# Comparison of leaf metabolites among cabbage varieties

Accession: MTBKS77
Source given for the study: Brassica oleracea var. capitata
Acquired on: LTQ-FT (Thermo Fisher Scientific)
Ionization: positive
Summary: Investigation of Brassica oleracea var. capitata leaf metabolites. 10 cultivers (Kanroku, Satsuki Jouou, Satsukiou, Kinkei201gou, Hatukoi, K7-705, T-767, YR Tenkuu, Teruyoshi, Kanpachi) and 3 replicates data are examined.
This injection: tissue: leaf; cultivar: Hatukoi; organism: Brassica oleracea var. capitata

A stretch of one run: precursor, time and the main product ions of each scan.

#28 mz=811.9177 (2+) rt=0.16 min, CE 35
308.214;2%
456.185;2%
665.834;2%
666.463;10%
667.071;5%
680.275;49%
681.022;19%
722.850;12%
723.645;6%
728.136;6%
736.809;100%
737.506;37%
788.530;23%
789.490;2%
793.297;5%
794.112;10%
802.168;6%
994.484;2%
995.444;3%
1065.499;4%
1066.526;8%
1067.520;3%
1164.577;8%
1165.545;19%
1166.557;7%
1221.565;3%
1222.586;8%
1223.590;3%

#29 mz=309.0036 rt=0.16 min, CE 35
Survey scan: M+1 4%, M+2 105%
106.077;1%
175.110;5%
176.102;5%
180.115;1%
181.116;2%
201.994;13%
202.988;23%
208.093;2%
209.063;7%
210.161;9%
217.123;2%
224.026;2%
238.007;2%
241.154;1%
243.997;17%
245.043;83%
246.076;13%
265.910;14%
266.904;35%
280.006;19%
281.023;100%

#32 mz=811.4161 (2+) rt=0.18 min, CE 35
308.243;3%
456.111;2%
666.124;11%
666.919;3%
680.184;54%
681.083;12%
722.711;13%
723.395;4%
727.646;5%
728.499;2%
736.285;35%
736.993;100%
738.009;5%
787.811;5%
788.511;20%
793.450;13%
794.247;2%
801.779;6%
994.383;2%
995.402;3%
1065.417;6%
1066.496;7%
1164.476;14%
1165.549;15%
1166.530;6%
1221.506;7%
1222.569;7%
1223.424;2%

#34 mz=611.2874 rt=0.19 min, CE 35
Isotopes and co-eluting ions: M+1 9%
174.221;2%
195.117;13%
196.241;7%
224.196;2%
236.149;6%
237.233;3%
337.233;2%
365.312;5%
366.272;11%
367.258;3%
368.231;5%
369.212;11%
370.302;2%
397.269;40%
398.270;97%
399.279;19%
405.234;2%
435.174;3%
436.185;8%
437.202;11%
438.217;2%
448.246;44%
449.271;100%
450.256;21%
578.218;30%
579.279;11%
592.304;2%
593.254;5%

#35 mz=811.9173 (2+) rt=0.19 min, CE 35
308.241;3%
456.210;2%
666.244;13%
667.029;5%
672.056;2%
680.268;50%
681.019;22%
722.860;12%
723.570;6%
727.765;3%
728.396;3%
736.781;100%
737.514;40%
788.325;18%
789.036;11%
793.649;10%
794.571;4%
802.168;7%
995.388;4%
1065.480;4%
1066.478;7%
1067.512;2%
1164.567;8%
1165.558;18%
1166.528;9%
1221.519;3%
1222.548;8%
1223.531;4%

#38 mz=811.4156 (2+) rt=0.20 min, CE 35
308.328;2%
665.698;4%
666.548;12%
680.166;42%
680.961;16%
691.242;2%
722.993;19%
728.239;6%
728.937;2%
736.749;100%
737.591;27%
764.311;2%
788.574;20%
789.406;2%
793.685;9%
801.826;4%
994.477;3%
995.448;3%
1065.671;3%
1066.582;6%
1067.674;2%
1164.560;7%
1165.551;18%
1166.497;5%
1221.651;2%
1222.588;4%
1223.612;3%
1359.695;2%

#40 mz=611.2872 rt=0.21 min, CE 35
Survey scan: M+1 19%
174.120;2%
195.121;15%
196.220;7%
224.166;2%
236.238;5%
237.302;4%
349.303;2%
365.226;5%
366.210;11%
367.274;3%
368.245;6%
369.209;9%
381.363;2%
397.249;42%
398.226;95%
399.218;18%
435.353;3%
436.243;7%
437.203;12%
438.248;3%
448.234;41%
449.216;100%
450.176;21%
577.451;3%
578.253;30%
579.351;9%
592.310;4%
593.287;4%

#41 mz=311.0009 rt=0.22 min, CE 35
175.018;2%
176.087;2%
176.984;3%
178.100;3%
181.072;2%
201.998;4%
203.079;6%
204.053;9%
205.087;12%
209.219;5%
210.166;6%
211.150;3%
212.125;3%
218.069;1%
226.047;2%
239.981;2%
241.067;1%
243.045;2%
244.119;6%
245.095;35%
246.032;18%
247.070;62%
248.012;9%
268.013;16%
268.998;33%
281.977;19%
283.006;100%

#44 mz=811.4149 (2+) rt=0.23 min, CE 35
308.246;3%
456.220;2%
666.126;15%
666.888;4%
679.736;25%
680.474;37%
681.428;3%
722.572;13%
723.414;4%
728.076;6%
736.626;100%
737.569;20%
788.200;18%
789.059;6%
792.789;4%
793.593;13%
794.456;3%
801.644;4%
994.496;4%
995.453;3%
1065.464;5%
1066.597;5%
1067.453;2%
1164.533;14%
1165.621;12%
1166.641;4%
1221.617;6%
1222.544;5%

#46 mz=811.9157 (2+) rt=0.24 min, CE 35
308.169;2%
439.121;2%
666.250;9%
666.976;4%
680.270;40%
681.028;17%
723.028;14%
728.078;5%
728.988;2%
736.448;20%
737.156;100%
788.590;17%
789.462;4%
793.771;8%
794.430;4%
801.967;4%
802.641;3%
994.503;2%
995.538;3%
1065.383;4%
1066.412;7%
1067.434;2%
1164.557;6%
1165.570;13%
1166.556;6%
1221.671;2%
1222.597;5%
1223.561;3%

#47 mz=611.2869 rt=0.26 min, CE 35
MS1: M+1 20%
174.123;3%
191.999;2%
195.111;13%
196.203;10%
224.210;2%
225.202;2%
236.260;7%
237.204;4%
365.412;5%
366.235;7%
367.363;7%
368.440;7%
369.215;9%
370.274;3%
397.247;38%
398.244;82%
399.297;32%
435.487;3%
436.347;5%
437.313;12%
438.248;5%
448.254;32%
449.232;100%
450.232;40%
562.339;2%
578.213;18%
579.405;15%
593.306;6%

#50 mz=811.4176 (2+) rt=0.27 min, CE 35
308.213;2%
456.185;2%
538.315;2%
666.111;11%
666.983;3%
680.124;52%
681.029;7%
722.356;5%
723.116;8%
727.715;4%
728.425;2%
736.594;100%
737.454;20%
788.144;17%
788.880;3%
793.161;6%
794.056;6%
801.448;2%
802.162;3%
994.520;4%
995.446;2%
1065.438;7%
1066.492;5%
1164.510;15%
1165.532;14%
1166.556;5%
1221.625;6%
1222.612;4%

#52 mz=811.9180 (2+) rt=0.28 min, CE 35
308.278;2%
666.160;6%
666.905;6%
680.216;23%
680.981;46%
722.773;6%
723.545;12%
728.237;4%
729.040;4%
736.747;40%
737.498;100%
738.471;3%
788.749;15%
789.552;9%
794.039;9%
794.973;2%
802.305;3%
803.013;3%
995.500;2%
996.480;3%
1066.411;6%
1067.470;6%
1164.558;7%
1165.663;12%
1166.630;12%
1167.647;3%
1222.602;7%
1223.575;6%

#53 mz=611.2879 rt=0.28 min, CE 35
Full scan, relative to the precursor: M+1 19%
195.136;12%
196.201;6%
224.240;2%
236.203;6%
237.233;4%
365.272;6%
366.197;11%
367.243;3%
368.224;5%
369.219;9%
370.223;2%
381.392;2%
397.244;42%
398.272;97%
399.254;17%
414.224;2%
435.276;3%
436.308;8%
437.269;12%
438.287;3%
448.260;43%
449.243;100%
450.213;21%
561.287;2%
578.221;32%
579.319;9%
592.259;3%
593.229;4%

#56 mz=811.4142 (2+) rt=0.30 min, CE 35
308.277;3%
456.161;2%
538.314;2%
665.830;6%
666.509;11%
680.108;53%
681.010;10%
722.480;6%
723.160;7%
727.783;4%
728.532;4%
736.652;100%
737.481;21%
788.232;22%
788.976;5%
792.812;2%
793.605;9%
801.808;6%
994.429;3%
995.447;2%
1065.530;7%
1066.518;5%
1067.406;2%
1164.508;15%
1165.533;13%
1166.610;4%
1221.627;5%
1222.653;6%

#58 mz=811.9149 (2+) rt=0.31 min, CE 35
308.258;2%
456.197;2%
666.253;9%
667.050;6%
680.238;33%
680.962;21%
723.032;11%
723.964;2%
728.116;4%
729.072;2%
737.007;100%
737.906;11%
738.560;2%
788.367;8%
788.998;12%
794.128;10%
802.192;6%
994.714;2%
995.505;2%
1065.702;3%
1066.559;5%
1067.622;3%
1164.522;7%
1165.548;11%
1166.520;10%
1221.667;3%
1222.562;6%
1223.573;4%

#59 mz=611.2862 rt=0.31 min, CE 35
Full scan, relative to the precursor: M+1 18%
175.208;2%
195.098;16%
196.120;5%
224.187;2%
225.246;2%
236.179;6%
237.246;4%
349.229;2%
365.291;6%
366.256;11%
367.372;4%
368.242;4%
369.198;11%
397.267;42%
398.217;92%
399.290;25%
414.244;2%
435.186;3%
436.264;9%
437.184;13%
438.178;4%
448.236;45%
449.219;100%
450.264;31%
578.223;31%
579.250;12%
592.349;2%
593.334;6%

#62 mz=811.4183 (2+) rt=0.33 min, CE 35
308.139;3%
456.257;2%
538.297;2%
665.865;5%
666.469;7%
679.795;23%
680.534;32%
722.370;5%
723.180;8%
727.315;2%
728.141;5%
736.636;100%
737.525;14%
787.878;8%
788.536;14%
792.832;2%
793.572;7%
801.767;5%
994.433;3%
995.505;2%
1065.553;8%
1066.577;4%
1164.551;15%
1165.574;10%
1166.544;3%
1221.550;5%
1222.561;4%
1223.534;2%

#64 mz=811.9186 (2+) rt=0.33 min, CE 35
308.204;3%
456.241;2%
665.782;2%
666.395;11%
667.086;5%
671.714;2%
680.251;48%
681.022;17%
722.762;13%
723.550;6%
728.251;5%
736.751;100%
737.513;41%
788.580;23%
789.471;3%
793.681;10%
794.506;4%
802.156;6%
995.398;3%
1065.536;4%
1066.474;8%
1067.455;3%
1164.498;8%
1165.597;19%
1166.641;8%
1221.664;4%
1222.560;6%
1223.538;3%

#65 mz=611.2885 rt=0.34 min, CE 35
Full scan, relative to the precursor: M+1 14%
174.098;3%
195.082;14%
196.107;9%
236.147;6%
237.230;4%
337.251;2%
365.267;6%
366.273;10%
367.293;6%
368.220;6%
369.221;10%
370.264;3%
381.170;2%
397.248;40%
398.273;87%
399.283;34%
435.311;4%
436.217;7%
437.168;13%
438.167;4%
448.196;41%
449.196;100%
450.178;39%
577.531;2%
578.246;19%
579.269;18%
593.259;5%
594.297;2%

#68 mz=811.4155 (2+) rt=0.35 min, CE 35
308.147;2%
456.139;2%
538.285;2%
665.807;6%
666.552;6%
680.054;52%
680.972;10%
722.383;6%
722.999;10%
727.782;6%
728.737;2%
736.587;100%
737.445;19%
788.112;19%
789.021;4%
793.214;7%
794.085;4%
801.765;6%
994.385;4%
995.425;2%
1065.495;8%
1066.413;4%
1164.515;17%
1165.548;11%
1166.529;3%
1221.546;6%
1222.557;5%
1223.557;2%

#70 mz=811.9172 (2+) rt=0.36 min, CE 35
308.273;2%
456.255;1%
666.213;9%
667.040;5%
680.244;30%
680.991;21%
723.115;11%
727.883;2%
728.696;4%
737.023;100%
738.032;8%
788.288;9%
789.026;12%
793.669;7%
794.515;3%
802.216;5%
994.450;2%
995.477;3%
1065.502;3%
1066.510;5%
1067.548;2%
1164.585;5%
1165.553;12%
1166.544;6%
1167.543;2%
1221.707;3%
1222.689;6%
1223.671;3%

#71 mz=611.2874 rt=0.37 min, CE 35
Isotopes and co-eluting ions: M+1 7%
195.161;16%
196.095;8%
197.127;3%
236.128;6%
237.225;4%
337.327;2%
338.193;2%
350.250;2%
365.203;8%
366.229;13%
367.265;7%
368.280;5%
369.205;12%
370.299;6%
397.214;39%
398.282;84%
399.302;48%
415.266;2%
436.172;7%
437.141;12%
438.156;11%
448.167;30%
449.234;100%
450.209;65%
578.371;18%
579.287;20%
593.249;6%
594.149;4%

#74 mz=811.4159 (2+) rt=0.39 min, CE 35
308.351;4%
439.191;3%
538.196;3%
666.089;19%
666.948;4%
679.857;38%
680.478;46%
681.505;3%
722.728;19%
727.760;8%
728.498;3%
736.344;79%
736.981;100%
737.842;5%
788.141;32%
788.905;6%
793.270;12%
794.092;8%
801.724;8%
994.471;6%
995.477;3%
1065.485;10%
1066.511;6%
1164.540;24%
1165.612;16%
1166.616;6%
1221.551;10%
1222.518;9%

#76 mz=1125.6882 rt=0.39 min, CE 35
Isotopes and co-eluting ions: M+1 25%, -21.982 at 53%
864.517;2%
865.594;1%
899.505;2%
949.650;1%
994.979;3%
995.705;7%
996.620;6%
1038.671;4%
1039.642;4%
1062.777;1%
1063.738;2%
1065.875;10%
1066.641;87%
1067.612;100%
1068.573;1%
1096.602;4%
1097.588;4%
1106.604;22%
1107.663;26%

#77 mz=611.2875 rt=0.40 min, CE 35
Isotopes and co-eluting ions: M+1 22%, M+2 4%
174.159;2%
195.147;13%
196.157;6%
224.200;2%
236.177;5%
237.173;4%
337.299;2%
365.308;5%
366.301;11%
367.274;3%
368.347;5%
369.291;9%
381.240;2%
397.316;42%
398.316;91%
399.296;14%
414.317;2%
435.275;3%
436.247;7%
437.235;12%
438.294;2%
448.285;43%
449.272;100%
450.270;15%
578.256;32%
579.306;7%
592.315;3%
593.287;5%

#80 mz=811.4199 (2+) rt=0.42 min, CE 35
308.299;2%
538.360;3%
666.202;12%
667.037;2%
679.786;21%
680.455;45%
681.513;3%
722.774;14%
723.669;2%
727.740;4%
736.636;100%
737.459;25%
788.221;17%
788.991;7%
793.143;6%
794.115;8%
801.753;5%
802.442;2%
994.489;4%
995.380;3%
1065.517;6%
1066.499;7%
1164.563;13%
1165.575;15%
1166.681;5%
1221.726;6%
1222.598;5%
1223.659;2%

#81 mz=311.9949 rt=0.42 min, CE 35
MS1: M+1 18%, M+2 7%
176.960;5%
178.986;2%
182.126;2%
203.964;18%
205.031;2%
206.064;9%
208.131;3%
209.120;3%
210.197;5%
211.088;6%
218.187;2%
225.135;1%
227.097;2%
242.100;2%
244.041;2%
246.033;59%
247.117;14%
248.049;28%
249.137;4%
269.096;5%
269.929;53%
283.160;11%
284.005;100%

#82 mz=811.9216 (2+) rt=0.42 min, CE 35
308.188;2%
666.173;8%
667.001;6%
671.753;2%
680.249;36%
681.084;18%
722.777;7%
723.636;5%
728.065;3%
736.947;100%
737.984;11%
788.335;11%
789.032;10%
793.293;3%
794.138;7%
802.118;6%
802.952;2%
995.416;2%
1065.635;3%
1066.538;5%
1067.430;4%
1164.618;7%
1165.646;12%
1166.613;7%
1167.527;2%
1221.644;3%
1222.574;4%
1223.604;4%

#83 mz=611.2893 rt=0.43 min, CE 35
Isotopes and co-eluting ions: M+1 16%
174.200;2%
195.098;13%
196.191;6%
224.265;2%
236.184;6%
237.183;4%
349.180;2%
365.364;6%
366.267;12%
367.265;4%
368.253;7%
369.246;9%
370.267;2%
381.185;2%
397.299;39%
398.256;95%
399.268;18%
435.252;3%
436.221;7%
437.225;12%
438.286;3%
448.237;42%
449.210;100%
450.227;18%
578.230;30%
579.282;9%
592.281;3%
593.258;4%

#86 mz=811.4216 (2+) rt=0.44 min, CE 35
308.148;2%
456.257;3%
538.309;2%
657.887;2%
666.219;13%
667.045;5%
671.549;4%
680.158;44%
680.944;15%
722.972;15%
728.081;4%
736.754;100%
737.493;31%
788.570;21%
789.577;4%
794.015;11%
802.110;6%
994.344;3%
995.527;2%
1065.560;4%
1066.451;6%
1067.680;2%
1164.559;10%
1165.575;17%
1166.437;5%
1221.734;5%
1222.656;4%
1223.672;2%

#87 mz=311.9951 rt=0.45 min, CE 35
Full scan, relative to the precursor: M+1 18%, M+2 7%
177.087;6%
179.012;3%
180.048;2%
204.021;25%
205.063;2%
206.033;13%
208.147;3%
209.110;3%
210.071;6%
211.149;7%
218.121;2%
226.944;2%
242.050;2%
245.011;4%
246.088;69%
247.114;17%
248.068;33%
249.132;4%
269.269;5%
269.946;58%
281.965;1%
283.127;16%
283.983;100%

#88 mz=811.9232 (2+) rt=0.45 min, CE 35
666.197;15%
666.903;7%
672.325;4%
680.170;30%
680.939;41%
681.914;3%
723.182;16%
723.918;4%
727.872;5%
728.744;4%
736.713;63%
737.515;100%
788.695;19%
789.384;6%
794.005;14%
797.401;2%
802.227;5%
996.514;4%
1065.494;3%
1066.503;8%
1067.580;8%
1164.645;9%
1165.518;19%
1166.496;12%
1167.639;3%
1221.805;3%
1222.687;4%
1223.672;7%

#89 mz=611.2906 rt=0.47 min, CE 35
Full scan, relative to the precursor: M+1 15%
174.144;2%
195.087;13%
196.128;6%
224.168;2%
236.157;5%
237.143;5%
337.303;2%
365.151;6%
366.234;10%
367.183;3%
368.171;5%
369.217;9%
370.199;2%
397.233;38%
398.266;86%
399.289;19%
405.252;2%
435.182;3%
436.192;7%
437.182;15%
438.365;3%
448.215;41%
449.229;100%
450.284;23%
578.239;25%
579.277;12%
592.397;3%
593.291;4%

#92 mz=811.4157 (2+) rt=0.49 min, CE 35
308.291;2%
456.188;2%
538.270;2%
665.840;6%
666.521;10%
680.103;48%
680.913;7%
681.513;2%
722.363;6%
723.134;12%
727.656;3%
736.630;100%
737.445;20%
780.513;2%
787.821;9%
788.514;15%
793.229;9%
794.002;4%
801.702;5%
994.456;4%
995.418;3%
1065.405;7%
1066.479;5%
1164.562;15%
1165.566;12%
1166.585;4%
1221.596;7%
1222.543;5%

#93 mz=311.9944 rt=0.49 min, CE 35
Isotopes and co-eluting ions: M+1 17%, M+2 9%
176.930;6%
179.061;3%
180.088;1%
182.159;2%
203.254;1%
203.993;19%
205.010;1%
206.070;9%
208.102;2%
210.164;7%
211.161;6%
218.150;2%
227.056;2%
242.046;2%
244.023;1%
245.995;64%
247.067;15%
248.055;33%
249.142;4%
267.947;1%
269.084;5%
270.006;51%
282.074;2%
283.190;15%
284.046;100%

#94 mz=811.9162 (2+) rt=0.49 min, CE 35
308.269;3%
666.221;20%
667.005;10%
680.192;43%
680.981;37%
722.923;13%
723.631;9%
727.739;4%
728.575;7%
736.729;100%
737.470;75%
788.612;30%
789.416;6%
793.660;13%
794.382;7%
795.118;3%
802.098;10%
995.535;6%
1065.570;6%
1066.417;6%
1067.573;4%
1164.527;9%
1165.559;24%
1166.518;10%
1167.588;3%
1221.754;3%
1222.588;8%
1223.530;5%

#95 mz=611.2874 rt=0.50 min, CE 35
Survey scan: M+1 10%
174.185;2%
195.100;11%
196.196;7%
224.167;2%
236.202;5%
237.237;4%
337.181;2%
365.250;7%
366.219;14%
367.334;3%
368.182;5%
369.191;11%
397.270;38%
398.291;91%
399.282;21%
414.336;3%
435.172;2%
436.303;9%
437.209;14%
438.258;4%
448.241;43%
449.228;100%
450.197;24%
561.110;2%
578.301;27%
579.317;10%
592.257;2%
593.228;4%

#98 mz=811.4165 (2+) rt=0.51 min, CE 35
308.191;2%
456.227;2%
666.172;18%
667.057;3%
672.127;2%
680.229;40%
680.985;13%
722.713;7%
723.550;2%
727.986;4%
736.967;100%
737.889;7%
788.232;11%
788.912;5%
793.645;9%
794.774;2%
802.350;5%
994.486;4%
995.448;4%
1065.605;3%
1066.458;6%
1067.460;3%
1164.593;9%
1165.549;14%
1166.725;6%
1221.326;3%
1222.618;5%
1223.516;3%

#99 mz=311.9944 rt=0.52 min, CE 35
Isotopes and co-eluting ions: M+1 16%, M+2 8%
176.989;5%
179.078;2%
182.220;2%
203.961;19%
206.028;8%
208.172;1%
209.139;3%
210.256;5%
211.211;5%
217.985;1%
227.103;2%
241.966;1%
246.016;49%
247.067;11%
248.046;29%
249.059;3%
269.906;49%
284.030;100%

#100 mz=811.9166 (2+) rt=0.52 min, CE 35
308.202;2%
456.188;2%
666.292;13%
667.105;5%
680.271;47%
681.012;17%
722.440;2%
723.127;16%
727.807;3%
728.524;4%
736.783;100%
737.512;38%
788.542;23%
789.452;3%
793.736;10%
794.438;2%
802.184;7%
994.391;2%
995.444;4%
1065.485;4%
1066.509;9%
1067.565;2%
1164.634;10%
1165.569;16%
1166.558;7%
1221.779;4%
1222.658;7%
1223.597;2%

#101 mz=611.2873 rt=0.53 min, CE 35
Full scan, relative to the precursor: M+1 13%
174.202;2%
195.054;11%
196.104;5%
225.201;2%
236.123;8%
237.190;4%
337.320;4%
365.264;6%
366.314;11%
367.197;5%
368.182;6%
369.232;8%
370.162;3%
397.307;36%
398.272;88%
399.258;27%
414.264;2%
435.426;3%
436.228;7%
437.197;12%
438.214;3%
448.249;37%
449.252;100%
450.221;35%
578.185;24%
579.283;10%
592.387;2%
593.306;3%

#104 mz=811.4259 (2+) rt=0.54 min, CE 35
308.153;3%
456.323;3%
538.429;2%
657.527;2%
666.201;15%
666.948;6%
680.159;55%
680.957;17%
722.985;13%
727.809;5%
728.648;3%
736.756;100%
737.588;33%
788.310;20%
788.966;6%
793.286;7%
794.048;7%
801.880;2%
994.340;3%
995.752;3%
1065.544;6%
1066.588;7%
1164.495;6%
1165.547;20%
1166.517;7%
1221.533;5%
1222.529;6%
1223.604;4%

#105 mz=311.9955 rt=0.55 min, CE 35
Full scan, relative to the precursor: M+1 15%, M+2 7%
177.035;7%
179.136;3%
180.146;1%
182.150;2%
204.007;18%
206.055;10%
208.195;2%
209.166;3%
210.229;7%
211.232;7%
218.034;2%
227.049;3%
241.973;5%
245.238;4%
246.078;54%
247.118;12%
248.062;32%
249.101;4%
269.908;60%
281.962;2%
283.169;9%
284.034;100%

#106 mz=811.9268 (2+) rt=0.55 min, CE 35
666.126;10%
667.003;12%
680.118;41%
680.950;38%
722.779;11%
723.451;14%
728.209;8%
729.018;3%
736.729;100%
737.395;83%
738.035;21%
788.669;28%
789.423;9%
794.231;11%
802.251;6%
802.948;5%
994.383;3%
995.464;6%
1065.494;3%
1066.507;10%
1067.510;4%
1164.563;10%
1165.611;25%
1166.584;13%
1167.491;4%
1221.775;4%
1222.632;10%
1223.583;7%

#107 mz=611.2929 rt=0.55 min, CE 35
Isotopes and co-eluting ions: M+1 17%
195.121;14%
196.215;6%
224.194;3%
236.176;5%
237.154;4%
337.166;3%
349.266;2%
365.267;5%
366.214;10%
367.190;4%
368.224;6%
369.176;10%
381.305;2%
397.242;43%
398.239;98%
399.299;22%
435.223;2%
436.324;10%
437.245;14%
438.271;3%
448.216;45%
449.191;100%
450.211;23%
561.441;2%
578.248;33%
579.343;9%
592.413;3%
593.287;5%

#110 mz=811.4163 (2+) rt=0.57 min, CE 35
308.277;4%
456.203;2%
666.076;10%
666.966;3%
679.911;32%
680.566;34%
681.507;2%
722.459;8%
723.113;9%
727.780;5%
728.688;3%
736.644;100%
737.462;22%
787.777;7%
788.563;16%
793.177;7%
793.978;7%
801.747;5%
802.479;2%
994.570;4%
995.506;3%
1065.494;7%
1066.522;6%
1164.504;15%
1165.562;13%
1166.622;4%
1221.597;6%
1222.588;7%

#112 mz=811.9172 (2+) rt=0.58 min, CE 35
308.249;3%
665.813;4%
666.672;11%
667.504;6%
680.614;63%
681.358;7%
689.937;3%
723.100;15%
723.975;3%
728.528;11%
736.659;49%
737.449;100%
788.830;16%
789.558;5%
794.056;17%
802.264;4%
995.442;5%
996.542;3%
1065.719;3%
1066.430;7%
1067.389;6%
1164.485;5%
1165.578;13%
1166.560;10%
1167.626;3%
1221.675;3%
1222.665;4%
1223.444;6%

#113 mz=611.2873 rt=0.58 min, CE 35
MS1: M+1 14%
174.086;3%
195.077;15%
196.138;7%
224.104;3%
236.150;4%
237.183;4%
337.207;2%
365.193;7%
366.258;13%
367.266;5%
368.213;8%
369.212;11%
370.231;2%
397.230;45%
398.271;100%
399.361;23%
435.280;3%
436.182;8%
437.133;14%
438.184;4%
448.268;46%
449.217;94%
450.218;33%
577.725;6%
578.334;26%
579.275;12%
592.167;4%
593.231;5%

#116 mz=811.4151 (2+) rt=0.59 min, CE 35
308.188;3%
456.194;2%
538.364;2%
666.124;12%
667.088;2%
671.221;2%
679.820;27%
680.539;29%
722.643;11%
723.528;3%
727.701;4%
736.565;100%
737.433;17%
788.145;17%
788.915;4%
793.270;8%
794.090;3%
801.816;6%
994.384;4%
995.377;2%
1065.458;6%
1066.459;4%
1164.518;16%
1165.590;10%
1166.655;3%
1221.566;6%
1222.564;5%
1223.545;2%

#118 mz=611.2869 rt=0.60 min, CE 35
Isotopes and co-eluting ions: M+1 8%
195.091;11%
196.188;7%
224.035;3%
225.239;2%
236.268;5%
237.285;2%
337.335;2%
365.288;6%
366.221;11%
367.183;2%
368.170;6%
369.221;10%
370.341;2%
397.229;45%
398.255;95%
399.347;18%
434.192;2%
435.283;3%
436.248;9%
437.281;10%
438.207;2%
448.195;40%
449.219;100%
450.146;25%
578.209;34%
579.263;8%
592.207;2%
593.182;5%
